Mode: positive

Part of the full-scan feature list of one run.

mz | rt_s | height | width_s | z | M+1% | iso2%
258.887 | 32 | 9.1e0 | 6 | - | - | -
143.962 | 33 | 2.1e1 | 4 | - | - | -
145.931 | 34 | 2.2e1 | 10 | - | - | -
117.942 | 34 | 2.0e1 | 3 | - | - | -
114.971 | 34 | 1.3e1 | 4 | - | - | -
118.949 | 34 | 1.2e1 | 5 | - | - | -
130.011 | 34 | 8.1e0 | 3 | - | - | -
112.959 | 36 | 1.3e1 | 3 | - | - | -
186.961 | 37 | 2.2e1 | 6 | - | - | -
143.963 | 37 | 2.1e1 | 4 | - | - | -
128.957 | 38 | 3.5e1 | 4 | - | - | -
258.884 | 38 | 1.2e1 | 5 | - | - | -
146.170 | 41 | 3.4e1 | 4 | - | - | -
130.022 | 42 | 1.6e1 | 5 | - | - | -
441.882 | 42 | 3.6e1 | 3 | - | - | -
296.948 | 42 | 3.4e1 | 4 | - | - | -
526.906 | 42 | 3.2e1 | 3 | - | - | -
412.926 | 42 | 3.0e1 | 4 | - | - | -
481.864 | 42 | 2.5e1 | 3 | - | - | -
498.917 | 42 | 1.5e1 | 3 | - | - | -
484.853 | 42 | 1.2e1 | 2 | - | - | -
702.796 | 43 | 4.6e1 | 4 | - | - | -
100.027 | 43 | 4.5e1 | 4 | - | - | -
410.929 | 43 | 4.2e1 | 3 | - | - | -
327.900 | 43 | 3.2e1 | 2 | - | - | -
133.001 | 43 | 3.1e1 | 3 | - | - | -
557.859 | 43 | 3.1e1 | 3 | - | - | -
123.043 | 43 | 2.9e1 | 4 | - | - | -
129.025 | 43 | 2.1e1 | 4 | - | - | -
153.039 | 43 | 2.0e1 | 3 | - | - | -
242.005 | 43 | 1.7e1 | 3 | - | - | -
116.991 | 43 | 1.7e1 | 4 | - | - | -
151.961 | 43 | 1.2e1 | 4 | - | - | -
156.020 | 43 | 1.2e1 | 4 | - | - | -
115.993 | 43 | 2.3e1 | 4 | - | - | -
568.851 | 43 | 8.1e0 | 3 | - | - | -
117.949 | 44 | 4.3e1 | 3 | - | - | -
300.907 | 44 | 4.3e1 | 2 | - | - | -
113.017 | 44 | 1.7e1 | 3 | - | - | -
203.927 | 44 | 1.7e1 | 4 | - | - | -
222.920 | 44 | 2.4e1 | 3 | - | - | -
149.958 | 44 | 2.4e1 | 4 | - | - | -
142.970 | 44 | 1.2e1 | 2 | - | - | -
105.965 | 44 | 1.1e1 | 2 | - | - | -
1520.313 | 46 | 3.8e1 | 3 | - | - | -
1434.361 | 47 | 4.5e1 | 2 | - | - | -
1150.498 | 47 | 4.3e1 | 3 | - | - | -
1157.479 | 47 | 4.1e1 | 4 | - | - | -
931.587 | 47 | 2.8e1 | 3 | - | - | -
1067.519 | 47 | 4.4e1 | 3 | - | - | -
1088.514 | 47 | 3.8e1 | 4 | - | - | -
1072.519 | 47 | 3.6e1 | 4 | - | - | -
854.595 | 47 | 3.5e1 | 2 | - | - | -
939.582 | 47 | 3.5e1 | 3 | - | - | -
1362.372 | 47 | 3.3e1 | 3 | - | - | -
1050.522 | 48 | 3.6e1 | 3 | - | - | -
116.037 | 50 | 4.5e1 | 2 | - | - | -
131.057 | 51 | 4.1e1 | 4 | - | - | -
120.069 | 51 | 3.5e1 | 3 | - | - | -
158.921 | 51 | 1.2e1 | 3 | - | - | -
570.817 | 51 | 2.5e1 | 3 | - | - | -
177.067 | 52 | 3.8e1 | 2 | - | - | -
886.835 | 52 | 8.2e0 | 4 | - | - | -
118.090 | 52 | 4.6e1 | 3 | - | - | -
127.044 | 52 | 4.5e1 | 3 | - | - | -
247.064 | 52 | 2.8e1 | 3 | - | - | -
221.031 | 52 | 1.2e1 | 4 | - | - | -
197.013 | 53 | 4.4e1 | 2 | - | - | -
249.042 | 53 | 3.7e1 | 4 | - | - | -
325.114 | 53 | 1.3e1 | 3 | - | - | -
255.112 | 54 | 2.1e1 | 4 | - | - | -
114.980 | 54 | 1.0e1 | 2 | - | - | -
503.216 | 56 | 4.4e1 | 4 | - | - | -
324.064 | 56 | 3.3e1 | 2 | - | - | -
120.064 | 56 | 1.2e1 | 3 | - | - | -
1080.273 | 56 | 3.2e1 | 5 | - | - | -
1409.445 | 56 | 2.3e1 | 4 | - | - | -
524.206 | 56 | 2.3e1 | 2 | - | - | -
204.088 | 56 | 2.2e1 | 3 | - | - | -
360.152 | 57 | 4.5e1 | 4 | - | - | -
1749.544 | 57 | 4.2e1 | 3 | - | - | -
1569.505 | 57 | 2.8e1 | 2 | - | - | -
112.054 | 57 | 2.6e1 | 3 | - | - | -
115.041 | 57 | 1.9e1 | 4 | - | - | -
305.147 | 57 | 1.5e1 | 5 | - | - | -
696.224 | 57 | 4.2e1 | 3 | - | - | -
136.065 | 57 | 3.8e1 | 3 | - | - | -
448.174 | 57 | 3.7e1 | 4 | - | - | -
708.218 | 57 | 3.5e1 | 2 | - | - | -
225.024 | 57 | 2.4e1 | 5 | - | - | -
205.124 | 57 | 2.0e1 | 3 | - | - | -
836.140 | 58 | 4.6e1 | 7 | - | - | -
337.094 | 58 | 2.5e1 | 4 | - | - | -
354.110 | 58 | 1.7e1 | 4 | - | - | -
839.130 | 58 | 2.2e1 | 4 | - | - | -
106.054 | 58 | 1.2e1 | 6 | - | - | -
859.132 | 59 | 3.6e1 | 4 | - | - | -
385.097 | 59 | 1.6e1 | 4 | - | - | -
495.026 | 59 | 4.9e1 | 2 | - | - | -
531.073 | 59 | 4.8e1 | 6 | - | - | -
368.010 | 59 | 2.3e1 | 8 | - | - | -
494.019 | 59 | 2.2e1 | 6 | - | - | -
460.204 | 61 | 4.3e1 | 3 | - | - | -
461.215 | 61 | 8.1e0 | 4 | - | - | -
369.018 | 61 | 1.7e1 | 3 | - | - | -
141.966 | 61 | 1.3e1 | 4 | - | - | -
139.039 | 62 | 1.3e1 | 4 | - | - | -
366.119 | 62 | 1.4e1 | 3 | - | - | -
258.116 | 63 | 7.1e0 | 4 | - | - | -
275.996 | 63 | 3.4e1 | 9 | - | - | -
530.060 | 64 | 1.1e1 | 2 | - | - | -
210.946 | 64 | 1.1e1 | 4 | - | - | -
348.080 | 64 | 2.8e1 | 8 | - | - | -
134.049 | 64 | 1.0e1 | 6 | - | - | -
247.051 | 65 | 2.0e1 | 6 | - | - | -
159.951 | 65 | 1.5e1 | 4 | - | - | -
130.970 | 65 | 1.0e1 | 4 | - | - | -
157.015 | 65 | 2.0e1 | 7 | - | - | -
111.050 | 65 | 8.4e0 | 4 | - | - | -
115.044 | 65 | 8.1e0 | 13 | - | - | -
177.959 | 66 | 8.1e0 | 3 | - | - | -
365.014 | 66 | 1.3e1 | 5 | - | - | -
322.978 | 67 | 4.3e1 | 7 | - | - | -
321.967 | 67 | 3.7e1 | 5 | - | - | -
205.955 | 67 | 3.6e1 | 8 | - | - | -
231.977 | 67 | 1.8e1 | 4 | - | - | -
333.966 | 67 | 1.1e1 | 4 | - | - | -
152.058 | 67 | 9.1e0 | 5 | - | - | -
285.919 | 68 | 8.1e0 | 4 | - | - | -
363.003 | 68 | 3.1e1 | 6 | - | - | -
147.076 | 68 | 1.4e1 | 3 | - | - | -
263.022 | 69 | 4.2e1 | 7 | - | - | -
145.049 | 69 | 9.1e0 | 4 | - | - | -
141.961 | 70 | 3.0e1 | 3 | - | - | -
117.942 | 70 | 8.1e0 | 6 | - | - | -
433.023 | 70 | 8.1e0 | 4 | - | - | -
158.967 | 72 | 3.4e1 | 10 | - | - | -
133.060 | 72 | 9.1e0 | 4 | - | - | -
277.107 | 73 | 2.1e1 | 5 | 1 | 24 | -
117.942 | 73 | 8.1e0 | 6 | - | - | -
128.956 | 74 | 2.7e1 | 15 | - | - | -
277.115 | 74 | 2.4e1 | 5 | - | - | -
247.052 | 74 | 1.1e1 | 3 | - | - | -
174.080 | 75 | 1.8e1 | 4 | - | - | -
152.063 | 76 | 2.7e1 | 3 | - | - | -
276.003 | 76 | 2.4e1 | 6 | - | - | -
383.087 | 77 | 1.0e1 | 6 | - | - | -
145.969 | 78 | 1.0e1 | 3 | - | - | -
169.994 | 78 | 1.0e1 | 5 | - | - | -
136.066 | 78 | 3.7e1 | 4 | - | - | -
308.092 | 78 | 2.3e1 | 4 | - | - | -
161.097 | 79 | 4.4e1 | 4 | - | - | -
364.074 | 79 | 4.3e1 | 4 | - | - | -
129.024 | 79 | 1.1e1 | 3 | - | - | -
259.972 | 79 | 7.7e0 | 4 | - | - | -
139.033 | 79 | 1.0e1 | 5 | - | - | -
242.998 | 81 | 4.1e1 | 3 | - | - | -
186.969 | 81 | 1.2e1 | 10 | - | - | -
125.024 | 81 | 1.1e1 | 4 | - | - | -
143.961 | 82 | 1.3e1 | 7 | - | - | -
139.027 | 82 | 8.1e0 | 5 | - | - | -
111.026 | 82 | 7.1e0 | 7 | - | - | -
113.026 | 82 | 1.2e1 | 3 | - | - | -
112.959 | 82 | 9.4e0 | 7 | - | - | -
361.966 | 82 | 9.1e0 | 4 | - | - | -
111.034 | 82 | 9.1e0 | 5 | - | - | -
134.046 | 83 | 9.1e0 | 3 | - | - | -
401.951 | 84 | 1.5e1 | 3 | - | - | -
131.036 | 84 | 7.1e0 | 3 | - | - | -
269.973 | 85 | 2.5e1 | 6 | - | - | -
191.022 | 85 | 1.9e1 | 3 | - | - | -
143.964 | 85 | 1.4e1 | 8 | - | - | -
104.055 | 86 | 2.6e1 | 5 | - | - | -
191.025 | 86 | 2.4e1 | 4 | - | - | -
123.059 | 86 | 1.1e1 | 5 | - | - | -
145.929 | 87 | 7.9e0 | 5 | - | - | -
431.972 | 87 | 1.0e1 | 4 | - | - | -
104.111 | 88 | 1.3e1 | 11 | - | - | -
213.959 | 88 | 7.1e0 | 5 | - | - | -
113.026 | 88 | 3.9e1 | 3 | - | - | -
143.038 | 88 | 3.8e1 | 4 | - | - | -
123.013 | 88 | 1.6e1 | 2 | - | - | -
257.957 | 88 | 1.2e1 | 3 | - | - | -
189.043 | 88 | 8.5e0 | 5 | - | - | -
141.022 | 89 | 3.5e1 | 3 | - | - | -
293.579 | 89 | 1.0e1 | 3 | - | - | -
222.069 | 89 | 3.7e1 | 5 | - | - | -
175.029 | 89 | 3.1e1 | 3 | - | - | -
189.127 | 89 | 2.7e1 | 2 | - | - | -
187.111 | 89 | 1.6e1 | 2 | - | - | -
148.066 | 89 | 1.2e1 | 6 | - | - | -
143.960 | 89 | 1.2e1 | 3 | - | - | -
147.034 | 90 | 3.5e1 | 4 | - | - | -
322.007 | 90 | 2.6e1 | 3 | - | - | -
230.998 | 90 | 2.4e1 | 5 | - | - | -
435.984 | 90 | 1.8e1 | 4 | - | - | -
544.082 | 90 | 1.1e1 | 4 | - | - | -
187.948 | 90 | 8.1e0 | 5 | - | - | -
292.959 | 90 | 8.1e0 | 4 | - | - | -
201.962 | 90 | 3.3e1 | 4 | - | - | -
